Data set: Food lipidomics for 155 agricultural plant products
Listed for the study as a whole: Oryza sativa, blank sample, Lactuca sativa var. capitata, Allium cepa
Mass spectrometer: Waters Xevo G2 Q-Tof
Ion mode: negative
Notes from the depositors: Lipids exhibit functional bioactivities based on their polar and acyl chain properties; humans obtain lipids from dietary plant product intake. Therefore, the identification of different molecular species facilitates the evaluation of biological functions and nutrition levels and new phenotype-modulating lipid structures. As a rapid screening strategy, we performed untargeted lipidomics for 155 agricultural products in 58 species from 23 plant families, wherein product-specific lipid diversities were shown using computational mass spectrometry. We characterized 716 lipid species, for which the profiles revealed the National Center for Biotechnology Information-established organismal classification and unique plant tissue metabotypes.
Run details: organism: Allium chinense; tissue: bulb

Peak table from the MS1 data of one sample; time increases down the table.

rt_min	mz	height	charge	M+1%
6.35	136.050	2.0e2	-	-
6.35	757.672	1.9e2	-	-
6.35	322.712	4.9e2	-	-
6.35	134.893	2.8e2	-	-
6.35	716.637	2.8e2	-	-
6.35	746.639	2.5e2	-	-
6.36	726.648	6.5e2	-	-
6.36	876.654	4.9e2	-	-
6.36	133.042	2.4e2	-	-
6.37	137.037	5.0e2	-	-
6.37	101.933	3.0e2	-	-
6.37	1199.845	5.3e2	-	-
6.37	115.919	1.8e2	-	-
6.38	197.811	5.7e2	-	-
6.38	195.811	5.1e2	-	-
6.38	743.654	4.0e2	-	-
6.38	159.974	3.4e2	-	-
6.38	872.636	2.6e2	-	-
6.38	756.445	1.8e2	-	-
6.38	914.693	2.3e2	-	-
6.38	116.023	2.2e2	-	-
6.38	727.655	2.1e2	-	-
6.39	159.978	3.4e2	-	-
6.39	840.640	5.6e2	-	-
6.39	320.717	5.1e2	-	-
6.40	726.664	4.7e2	-	-
6.40	897.683	4.3e2	-	-
6.40	144.927	2.7e2	-	-
6.40	1199.832	2.3e2	-	-
6.40	139.006	1.8e2	-	-
6.40	144.881	6.9e2	-	-
6.40	697.483	5.9e2	-	-
6.40	773.660	2.7e2	-	-
6.40	138.016	2.3e2	-	-
6.40	136.051	2.0e2	-	-
6.40	873.701	1.8e2	-	-
6.40	694.639	1.8e2	-	-
6.41	318.721	2.1e2	-	-
6.41	199.805	5.3e2	-	-
6.42	195.815	5.2e2	-	-
6.42	757.669	3.0e2	-	-
6.42	915.697	2.4e2	-	-
6.42	106.040	5.8e2	-	-
6.42	134.895	3.3e2	-	-
6.42	852.647	2.6e2	-	-
6.42	874.691	2.5e2	-	-
6.42	914.677	2.3e2	-	-
6.42	121.037	2.1e2	-	-
6.43	255.827	2.8e2	-	-
6.43	556.487	1.8e2	-	-
6.43	261.892	3.0e2	-	-
6.43	255.820	2.8e2	-	-
6.43	221.842	4.3e2	-	-
6.43	324.714	2.4e2	-	-
6.44	299.203	4.4e2	-	-
6.44	560.513	3.5e2	-	-
6.44	219.847	6.0e2	-	-
6.44	755.651	5.2e2	-	-
6.45	734.462	3.8e2	-	-
6.45	146.967	3.5e2	-	-
6.46	134.035	2.6e2	-	-
6.46	739.674	2.6e2	-	-
6.46	871.619	2.8e2	-	-
6.46	674.495	2.4e2	-	-
6.46	699.509	3.6e2	-	-
6.46	1225.858	2.1e2	-	-
6.47	738.664	3.9e2	-	-
6.47	123.055	2.2e2	-	-
6.48	144.917	2.0e2	-	-
6.49	199.799	3.0e2	-	-
6.49	297.876	1.8e2	-	-
6.50	174.957	6.1e2	-	-
6.50	669.447	4.4e2	-	-
6.50	223.840	2.5e2	-	-
6.50	674.480	2.3e2	-	-
6.50	322.717	5.0e2	-	-
6.50	200.860	3.2e2	-	-
6.50	134.892	2.4e2	-	-
6.51	870.630	3.0e2	-	-
6.52	199.805	3.9e2	-	-
6.52	133.013	2.2e2	-	-
6.52	150.069	3.6e2	-	-
6.52	257.818	2.7e2	-	-
6.52	320.715	4.9e2	-	-
6.52	698.485	3.3e2	-	-
6.52	324.717	2.6e2	-	-
6.53	134.037	6.9e2	-	-
6.53	136.054	4.3e2	-	-
6.53	219.844	3.4e2	-	-
6.53	119.027	2.8e2	-	-
6.53	116.927	2.5e2	-	-
6.54	613.519	5.5e2	1	45
6.55	855.685	4.5e2	-	-
6.56	696.462	5.3e2	-	-
6.56	159.975	4.0e2	-	-
6.56	134.896	2.6e2	-	-
6.56	160.840	2.1e2	-	-
6.56	624.492	4.9e2	-	-
6.56	765.356	4.4e2	-	-
6.56	101.933	4.2e2	-	-
